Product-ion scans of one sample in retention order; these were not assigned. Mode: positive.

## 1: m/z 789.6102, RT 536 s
101.089=4, 105.069=2, 108.082=2, 109.102=3, 123.114=5, 157.121=3, 175.135=3, 195.804=3, 239.078=2, 239.152=2, 253.855=3, 279.192=2, 303.878=2, 307.697=2, 331.217=3, 353.242=2, 358.264=3, 359.234=3, 380.248=2, 400.275=2, 407.300=3, 505.333=2, 530.402=3, 575.366=3, 610.417=2, 623.460=7, 624.473=3, 737.495=3, 777.534=2, 785.594=4, 785.641=4, 786.576=7, 787.365=3, 787.500=3, 787.584=7, 789.607=100

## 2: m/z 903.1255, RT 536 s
101.097=8, 117.092=16, 125.090=7, 185.142=13, 230.908=10, 233.171=10, 294.205=15, 325.212=8, 340.232=9, 348.153=10, 369.152=8, 434.324=7, 483.354=8, 600.437=8, 616.443=8, 627.413=8, 657.450=9, 685.519=10, 694.304=8, 778.529=9, 818.260=9, 835.453=8, 844.121=14, 845.553=9, 848.598=11, 864.489=9, 899.155=11, 899.643=21, 900.139=15, 900.612=17, 900.681=8, 900.936=12, 901.148=15, 901.353=8, 901.619=90, 903.124=100

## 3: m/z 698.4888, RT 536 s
157.010=8, 161.117=7, 167.138=7, 184.882=10, 195.096=10, 203.055=9, 209.079=6, 210.194=8, 225.115=7, 231.201=7, 248.922=7, 271.155=7, 283.267=8, 299.146=6, 311.294=10, 312.298=10, 389.220=17, 392.911=8, 411.271=12, 465.260=15, 501.450=10, 505.335=12, 519.256=12, 520.302=8, 604.551=7, 657.428=7, 680.446=7, 682.788=7, 690.794=7, 695.472=20, 695.532=18, 696.003=11, 696.465=8, 696.791=7, 696.971=7, 698.487=100

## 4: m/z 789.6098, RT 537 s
83.036=2, 87.045=4, 117.087=3, 166.126=5, 175.133=4, 186.117=3, 190.899=3, 195.807=3, 200.156=2, 215.151=3, 219.177=3, 224.160=2, 244.169=3, 316.220=2, 331.242=3, 339.869=2, 353.239=3, 368.287=3, 389.772=3, 447.295=3, 459.283=3, 505.332=3, 551.371=3, 616.438=2, 619.471=3, 624.486=3, 640.307=3, 680.786=3, 706.034=2, 737.517=3, 785.574=7, 786.580=6, 787.472=3, 787.581=14, 788.046=3, 789.608=100

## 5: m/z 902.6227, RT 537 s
81.068=12, 133.088=6, 157.122=8, 184.887=7, 233.173=7, 275.181=8, 295.267=11, 305.246=6, 309.282=6, 313.194=6, 320.192=6, 349.252=6, 351.152=9, 358.433=6, 371.070=6, 375.932=8, 377.120=6, 403.225=6, 457.314=6, 463.244=6, 475.332=7, 523.389=6, 570.339=6, 571.504=6, 647.818=6, 661.445=9, 670.446=6, 675.479=6, 731.156=11, 898.625=10, 899.615=14, 900.144=10, 900.259=7, 900.627=11, 901.080=8, 902.625=100

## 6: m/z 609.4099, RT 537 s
80.946=5, 111.118=4, 117.089=10, 129.081=5, 133.084=4, 137.110=5, 159.117=4, 184.895=4, 207.133=4, 219.172=4, 231.133=5, 233.168=6, 241.251=5, 248.832=6, 257.154=5, 280.063=4, 329.220=4, 340.221=5, 352.243=4, 406.329=4, 408.372=4, 411.354=9, 435.242=5, 438.793=4, 469.361=4, 488.836=5, 565.571=7, 570.630=6, 582.733=5, 606.436=6, 609.413=100

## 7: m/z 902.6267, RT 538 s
87.043=4, 95.048=6, 99.077=4, 117.094=6, 131.092=6, 143.075=5, 157.124=5, 159.129=4, 175.134=9, 233.178=5, 261.152=4, 273.185=5, 291.226=5, 349.278=5, 477.125=4, 483.230=5, 505.324=5, 554.866=4, 561.351=6, 570.388=5, 585.312=4, 613.406=6, 636.461=4, 738.533=5, 746.537=4, 847.233=5, 848.239=5, 894.723=5, 899.637=13, 900.156=10, 900.267=8, 900.613=10, 900.642=15, 900.944=5, 900.990=7, 902.623=100

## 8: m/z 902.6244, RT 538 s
93.069=4, 108.086=3, 162.910=3, 177.118=4, 209.153=4, 215.147=3, 235.173=5, 245.107=3, 302.200=3, 313.731=3, 330.225=3, 337.228=6, 345.898=4, 373.338=4, 389.248=3, 395.954=4, 423.155=3, 554.371=3, 613.781=3, 678.483=4, 727.980=3, 735.519=4, 736.998=4, 773.270=4, 786.563=3, 817.886=4, 821.542=3, 864.092=3, 899.586=3, 899.650=6, 899.694=4, 900.146=6, 900.291=4, 900.646=9, 901.109=5, 902.622=100

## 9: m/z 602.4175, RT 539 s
81.035=11, 102.099=8, 108.086=13, 115.066=9, 117.089=19, 163.146=8, 173.078=7, 175.133=34, 208.089=7, 215.142=7, 243.156=12, 244.169=8, 253.103=8, 307.712=7, 317.171=10, 331.211=9, 351.223=8, 373.891=10, 411.363=100, 412.361=42, 413.366=11, 436.268=7, 437.282=12, 485.302=17, 573.885=7, 583.111=7, 583.395=8, 585.382=7, 599.397=24, 599.487=17, 599.730=16, 600.404=9, 600.496=9

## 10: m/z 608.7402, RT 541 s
113.025=31, 117.091=46, 147.096=35, 159.108=48, 175.129=59, 177.115=39, 239.093=39, 267.172=59, 270.130=30, 285.254=31, 303.212=30, 329.235=31, 351.182=30, 382.158=35, 427.003=42, 459.025=37, 533.115=45, 576.123=45, 600.028=34, 604.835=56, 605.386=46, 605.435=100, 606.384=32, 606.426=56, 606.692=35, 606.948=48, 607.184=30, 608.743=82

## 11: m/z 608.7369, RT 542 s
87.043=23, 99.087=22, 101.079=32, 115.077=20, 157.108=23, 181.046=16, 201.165=18, 202.165=21, 209.209=18, 232.154=19, 261.135=16, 270.941=22, 280.128=22, 297.149=21, 313.202=18, 371.252=16, 423.367=16, 428.246=15, 429.488=30, 447.289=19, 544.359=19, 584.327=15, 605.427=100, 606.058=15, 606.430=19, 606.480=15, 606.541=22, 608.745=58

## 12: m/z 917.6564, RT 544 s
117.086=5, 159.135=6, 175.130=4, 207.124=5, 228.817=6, 235.160=4, 301.155=5, 339.940=4, 407.369=4, 424.258=5, 430.722=4, 501.293=5, 547.329=4, 561.345=6, 562.379=4, 572.383=4, 582.898=5, 652.922=4, 667.523=4, 684.481=4, 713.534=4, 803.220=4, 804.555=4, 828.022=6, 866.939=6, 889.118=5, 896.463=5, 905.531=4, 913.635=5, 913.961=4, 914.656=6, 914.955=6, 915.289=4, 915.598=5, 916.123=5, 917.649=100

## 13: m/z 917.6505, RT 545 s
175.133=10, 179.187=4, 186.118=6, 196.075=3, 215.143=6, 233.176=5, 263.829=4, 274.066=4, 281.199=3, 282.823=4, 284.262=5, 330.221=4, 337.761=4, 351.224=5, 362.249=3, 413.010=4, 535.887=3, 540.810=5, 580.309=4, 581.069=4, 617.445=4, 639.833=5, 703.223=4, 831.502=4, 836.849=4, 861.238=4, 865.304=4, 887.568=4, 903.555=5, 913.296=4, 913.674=4, 915.296=5, 915.438=4, 915.665=11, 916.100=5, 917.652=100

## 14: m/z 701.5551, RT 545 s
95.083=7, 117.089=9, 157.115=6, 197.121=7, 202.998=7, 244.168=7, 247.839=5, 270.923=7, 273.170=11, 284.810=5, 286.209=7, 321.270=5, 323.080=7, 333.212=5, 339.150=6, 343.054=5, 347.187=6, 377.250=6, 380.886=6, 410.784=5, 419.224=7, 445.181=5, 446.293=6, 469.317=6, 526.814=8, 535.359=5, 539.347=6, 571.894=7, 611.396=9, 682.479=5, 698.411=5, 698.466=20, 698.521=10, 699.539=20, 701.552=100

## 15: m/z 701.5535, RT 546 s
81.032=4, 87.045=4, 89.062=4, 90.065=3, 117.090=7, 157.120=6, 159.133=3, 169.122=3, 175.134=4, 186.119=3, 209.110=4, 267.115=5, 279.208=4, 291.152=3, 322.958=6, 341.180=3, 341.226=4, 349.257=4, 411.370=4, 420.264=5, 438.286=3, 459.271=4, 461.377=3, 511.254=3, 564.245=3, 644.358=3, 679.551=4, 682.256=3, 697.435=5, 698.566=6, 698.969=7, 699.310=4, 699.404=5, 699.510=14, 699.559=3, 701.553=100

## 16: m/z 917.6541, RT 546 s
117.093=15, 135.083=11, 175.131=8, 195.116=10, 199.103=8, 209.156=6, 273.208=6, 284.817=7, 378.277=8, 478.208=6, 492.944=6, 519.266=8, 533.200=7, 533.608=6, 544.972=6, 565.982=8, 586.899=7, 700.494=8, 704.991=6, 803.211=13, 803.568=7, 805.714=9, 829.551=7, 851.913=7, 866.917=6, 870.581=7, 878.526=7, 913.630=19, 913.850=6, 914.152=7, 914.612=14, 915.285=6, 915.627=22, 915.713=13, 915.951=9, 917.646=100

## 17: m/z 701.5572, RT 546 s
117.090=6, 145.089=3, 164.124=4, 179.101=4, 190.903=5, 206.141=4, 214.224=4, 229.160=6, 232.120=4, 237.120=4, 281.850=4, 293.189=4, 305.179=5, 338.251=4, 351.185=3, 356.238=4, 366.413=4, 391.252=5, 408.371=4, 408.759=4, 411.278=4, 447.282=5, 459.366=4, 485.311=4, 512.681=4, 525.336=4, 534.387=4, 625.398=6, 655.070=4, 698.422=6, 698.533=9, 699.248=4, 699.474=11, 699.569=4, 699.973=4, 701.553=100

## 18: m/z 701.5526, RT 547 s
108.088=3, 115.074=3, 148.062=3, 151.943=3, 173.069=4, 179.113=3, 203.050=5, 218.199=3, 283.253=3, 291.211=3, 293.243=3, 299.307=4, 311.204=4, 360.768=3, 370.967=3, 374.259=3, 409.767=3, 411.299=3, 435.075=3, 531.334=3, 561.377=3, 569.353=3, 572.985=3, 611.834=3, 641.027=3, 642.900=3, 643.785=4, 692.615=3, 692.724=4, 698.427=4, 698.481=4, 699.226=3, 699.500=3, 699.570=6, 699.718=3, 701.555=100

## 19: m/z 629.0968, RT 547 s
101.058=6, 123.074=7, 188.043=7, 191.895=10, 202.009=7, 209.022=7, 215.141=7, 274.185=7, 275.182=10, 293.131=6, 294.235=9, 307.183=8, 309.281=8, 336.214=9, 341.264=9, 460.275=6, 462.018=7, 463.347=7, 547.382=7, 554.853=7, 583.886=7, 625.497=12, 626.050=6, 626.328=10, 626.493=9, 626.799=8, 627.000=8, 627.418=12, 627.513=9, 629.097=100

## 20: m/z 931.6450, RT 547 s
101.055=14, 135.049=12, 185.889=14, 206.137=11, 284.816=15, 297.138=14, 313.230=14, 387.345=12, 389.244=10, 519.306=11, 553.874=13, 615.461=12, 621.416=14, 652.467=16, 663.298=12, 765.554=14, 802.896=14, 817.552=14, 822.555=10, 843.671=12, 853.578=10, 862.070=11, 874.264=10, 880.623=11, 881.259=12, 881.554=11, 921.150=15, 921.601=15, 927.647=14, 928.697=12, 928.960=14, 929.087=11, 929.652=42, 930.058=14, 930.143=15, 931.632=100

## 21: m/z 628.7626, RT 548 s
115.075=8, 117.961=7, 157.104=5, 157.161=10, 177.161=5, 190.896=9, 208.912=12, 209.911=5, 244.174=7, 245.936=5, 255.159=9, 275.932=6, 290.827=11, 293.220=7, 320.179=5, 331.228=5, 339.140=6, 369.188=5, 411.385=5, 506.259=5, 582.364=5, 614.391=7, 623.043=5, 625.040=9, 625.490=20, 625.945=5, 627.106=6, 628.755=100

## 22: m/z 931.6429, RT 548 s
117.092=5, 171.063=5, 173.086=5, 175.074=5, 175.141=9, 190.907=8, 231.100=7, 237.106=5, 299.282=6, 313.230=6, 344.093=5, 359.241=6, 394.256=5, 431.251=5, 543.371=11, 581.893=5, 636.478=7, 682.426=5, 700.439=6, 727.496=7, 814.078=9, 837.239=5, 851.476=5, 851.582=5, 876.588=5, 881.302=5, 912.855=5, 921.625=6, 921.947=7, 924.943=6, 928.174=9, 928.398=8, 928.648=6, 929.650=19, 930.085=5, 931.646=100

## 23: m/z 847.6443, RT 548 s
99.087=6, 101.057=7, 115.077=8, 117.089=9, 125.097=5, 133.088=10, 157.121=10, 233.116=6, 233.179=19, 235.162=6, 273.189=7, 281.154=6, 331.224=7, 337.304=6, 352.320=6, 364.236=7, 375.230=6, 385.175=6, 413.235=8, 458.329=6, 477.306=6, 487.327=8, 526.358=6, 526.843=6, 569.374=6, 655.937=6, 675.465=6, 737.527=6, 811.284=7, 843.575=8, 843.977=11, 844.576=14, 845.106=8, 845.597=10, 845.818=6, 847.649=100

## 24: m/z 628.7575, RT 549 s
81.033=6, 113.064=5, 190.898=10, 190.919=5, 191.127=6, 196.139=4, 197.143=4, 214.137=5, 215.123=5, 217.143=4, 224.158=4, 293.172=4, 295.090=4, 306.202=5, 313.170=4, 325.095=4, 368.987=6, 431.339=5, 513.264=4, 525.852=5, 608.855=5, 623.551=4, 625.036=4, 625.313=5, 625.432=11, 625.493=5, 625.605=7, 625.756=4, 628.763=100

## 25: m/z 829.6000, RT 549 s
99.079=3, 157.098=4, 168.138=5, 215.146=6, 262.173=4, 285.280=3, 297.237=3, 339.096=3, 349.774=4, 379.257=3, 380.247=4, 393.044=3, 438.285=3, 454.978=6, 459.224=3, 459.888=4, 496.819=3, 613.412=3, 647.453=4, 682.114=4, 694.442=3, 784.918=4, 797.602=3, 808.861=3, 825.586=12, 825.660=4, 825.892=4, 826.049=4, 826.089=4, 826.593=7, 826.684=5, 826.821=6, 827.050=3, 827.654=4, 827.907=4, 829.603=100

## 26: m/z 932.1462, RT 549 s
173.110=6, 184.891=6, 264.978=5, 337.244=6, 423.121=5, 427.007=5, 445.247=7, 453.155=5, 456.736=5, 503.293=5, 533.277=5, 575.374=6, 599.367=7, 599.425=5, 633.447=5, 634.447=5, 649.284=6, 786.364=6, 787.553=5, 796.067=6, 811.063=6, 820.045=5, 843.496=5, 849.629=5, 874.571=9, 905.931=6, 917.804=8, 923.516=9, 925.182=5, 927.681=7, 929.145=8, 929.638=7, 929.979=8, 930.135=7, 930.643=27, 932.152=100

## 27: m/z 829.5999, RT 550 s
83.084=3, 115.078=8, 123.039=3, 143.106=3, 161.128=4, 175.135=3, 196.092=4, 197.129=3, 200.111=3, 204.150=3, 285.278=3, 296.154=3, 315.225=3, 315.954=3, 320.204=3, 359.238=4, 375.022=3, 438.280=5, 447.289=5, 449.303=4, 549.498=4, 578.476=3, 597.042=4, 690.969=3, 742.411=5, 764.643=4, 786.189=4, 798.537=5, 825.459=4, 825.830=10, 826.071=4, 826.547=4, 826.615=3, 826.875=3, 827.591=6, 829.600=100

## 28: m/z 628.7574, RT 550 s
97.047=5, 117.090=9, 125.070=5, 157.103=14, 173.075=5, 175.125=8, 185.129=5, 186.130=4, 190.909=11, 203.091=7, 209.879=4, 228.910=4, 230.995=6, 254.148=5, 273.165=4, 286.179=5, 291.206=8, 291.837=5, 319.187=4, 361.098=4, 381.269=4, 437.213=5, 446.400=4, 546.366=4, 561.403=6, 589.391=4, 594.249=4, 597.726=5, 613.900=5, 625.437=4, 625.532=6, 626.445=7, 628.757=100

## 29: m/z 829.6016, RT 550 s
87.050=5, 99.081=9, 99.115=3, 117.088=7, 133.085=3, 157.113=3, 166.130=5, 185.107=3, 227.234=4, 257.254=5, 281.857=4, 284.179=4, 285.826=4, 331.955=3, 351.244=3, 399.147=3, 471.278=3, 515.276=3, 520.379=3, 665.469=3, 706.142=4, 795.538=4, 811.321=4, 825.576=7, 825.760=5, 826.069=4, 826.445=4, 826.567=3, 826.622=4, 826.905=4, 827.208=4, 827.315=3, 827.592=8, 827.635=5, 827.799=4, 829.606=100

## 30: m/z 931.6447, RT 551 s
101.097=5, 112.061=7, 117.091=5, 182.107=6, 185.073=7, 195.103=7, 232.854=5, 233.171=6, 249.142=6, 293.206=5, 316.218=10, 409.105=5, 417.114=5, 460.275=5, 482.240=7, 489.815=9, 503.318=5, 524.306=9, 596.912=5, 623.451=5, 721.999=7, 744.490=5, 766.584=5, 812.554=6, 866.584=5, 880.932=6, 883.613=7, 927.170=6, 927.580=7, 927.716=5, 928.668=17, 929.163=11, 929.422=6, 929.657=11, 929.974=7, 931.639=100

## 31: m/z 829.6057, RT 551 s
117.090=16, 137.106=6, 160.142=4, 199.132=4, 229.168=4, 233.177=8, 257.236=4, 300.957=5, 301.203=5, 312.142=4, 402.280=4, 409.204=4, 476.333=4, 495.391=4, 496.307=4, 506.313=5, 562.426=4, 571.933=4, 572.266=4, 577.328=4, 650.573=4, 663.990=4, 670.461=4, 690.004=5, 697.488=4, 747.023=5, 748.910=4, 777.536=5, 798.873=5, 825.591=7, 825.829=13, 826.058=5, 826.573=4, 827.572=5, 827.621=17, 829.601=100

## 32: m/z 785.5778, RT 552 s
117.088=7, 118.101=5, 133.078=5, 137.109=12, 157.121=9, 166.127=17, 175.140=16, 205.157=6, 215.145=5, 221.804=5, 224.168=6, 236.182=6, 262.195=6, 271.834=5, 291.215=6, 293.178=6, 325.178=8, 349.143=5, 389.287=7, 409.767=6, 410.272=5, 438.935=5, 465.337=5, 516.846=5, 608.557=5, 621.430=5, 679.451=6, 707.037=5, 725.869=6, 781.806=5, 782.279=6, 782.525=13, 783.543=17, 783.610=13, 783.854=5, 785.568=100

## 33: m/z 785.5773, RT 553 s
99.082=6, 108.086=5, 117.091=15, 163.146=4, 166.137=5, 175.084=4, 180.029=4, 222.056=4, 227.160=5, 233.173=5, 279.190=4, 293.167=4, 298.216=5, 324.232=5, 375.936=6, 401.267=5, 430.261=4, 546.410=5, 569.312=5, 583.420=4, 621.421=4, 630.448=5, 721.777=4, 728.477=5, 766.512=4, 768.160=4, 771.546=4, 781.478=4, 781.556=10, 781.822=5, 782.077=7, 782.559=6, 782.792=5, 783.068=5, 783.544=14, 785.576=100

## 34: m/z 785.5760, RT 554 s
81.030=10, 90.053=11, 101.113=11, 117.091=25, 130.101=9, 137.107=9, 166.128=21, 185.119=11, 195.152=10, 195.804=13, 206.138=11, 215.151=17, 233.173=15, 239.912=15, 262.199=11, 264.179=17, 289.198=10, 328.037=11, 346.253=9, 351.233=10, 394.223=9, 428.306=11, 471.306=9, 492.666=9, 531.375=15, 541.262=10, 606.918=10, 640.602=13, 740.013=10, 756.007=9, 782.534=22, 782.785=12, 783.534=14, 783.588=17, 783.904=10, 785.576=100

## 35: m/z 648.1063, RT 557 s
99.077=9, 117.091=26, 144.096=13, 192.072=9, 206.137=11, 233.174=13, 251.190=15, 264.199=8, 266.154=9, 272.170=20, 291.205=9, 293.222=10, 308.821=10, 310.081=8, 322.245=17, 329.308=9, 369.228=10, 433.287=10, 453.657=12, 479.134=8, 482.335=11, 516.338=9, 547.373=10, 564.339=12, 583.387=9, 603.462=10, 603.635=8, 611.961=14, 612.306=9, 644.676=11, 644.905=9, 644.936=12, 645.451=20, 645.501=15, 646.440=17, 648.106=100

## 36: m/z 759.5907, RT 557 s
95.098=7, 146.094=9, 149.096=7, 207.122=10, 233.172=6, 274.036=6, 311.296=7, 322.167=6, 335.182=6, 385.176=6, 426.957=7, 428.904=8, 437.274=8, 438.308=9, 448.347=6, 481.387=6, 492.318=6, 528.399=6, 547.350=6, 561.111=9, 572.450=9, 614.875=10, 640.929=15, 659.476=6, 717.728=6, 724.560=6, 724.823=7, 749.037=9, 755.583=9, 756.524=50, 757.032=26, 757.429=10, 757.530=25, 757.569=14, 758.024=8, 759.594=100

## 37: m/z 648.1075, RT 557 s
117.089=7, 131.071=8, 137.059=5, 157.123=6, 166.121=5, 175.131=12, 214.136=8, 215.143=6, 221.085=8, 235.178=7, 303.167=6, 309.107=7, 310.940=6, 325.218=9, 334.355=6, 335.177=6, 388.257=5, 409.172=6, 468.302=5, 496.369=11, 570.393=6, 581.852=6, 609.761=8, 644.929=15, 645.187=7, 645.445=7, 645.956=12, 646.441=11, 646.557=5, 648.103=100

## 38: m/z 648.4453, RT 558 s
108.084=7, 115.080=7, 117.095=6, 123.079=6, 140.116=6, 166.125=8, 175.134=15, 178.885=7, 186.126=15, 204.155=6, 205.804=8, 226.954=6, 233.172=6, 255.155=9, 267.123=6, 272.178=6, 290.166=7, 311.725=8, 343.182=7, 380.245=7, 408.269=6, 426.365=6, 568.533=8, 604.170=11, 605.469=6, 632.760=7, 633.671=8, 645.461=13, 646.748=6, 648.448=100

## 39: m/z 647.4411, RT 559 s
79.068=27, 99.063=22, 115.073=25, 117.091=100, 157.104=22, 163.118=26, 204.148=21, 205.152=19, 211.127=23, 273.184=36, 275.118=18, 281.101=19, 286.123=25, 286.852=30, 291.117=20, 307.112=24, 322.170=21, 367.147=30, 369.309=19, 401.176=20, 428.310=19, 443.290=20, 491.369=19, 498.237=22, 596.504=22, 602.614=33, 625.449=28, 640.836=25, 641.658=20, 644.492=22, 645.459=65

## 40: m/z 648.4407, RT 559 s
87.044=9, 100.089=5, 108.087=12, 117.092=14, 189.112=5, 190.899=8, 204.154=13, 211.169=6, 233.171=5, 235.130=5, 285.853=5, 325.222=4, 389.264=6, 425.932=4, 447.019=4, 462.804=4, 473.057=5, 478.906=5, 490.306=4, 496.318=4, 524.847=5, 525.323=4, 553.375=5, 584.953=6, 607.916=4, 621.060=5, 644.682=5, 645.178=5, 645.439=5, 645.695=4, 646.444=7, 646.485=6, 646.517=6, 646.777=8, 646.905=4, 648.442=100
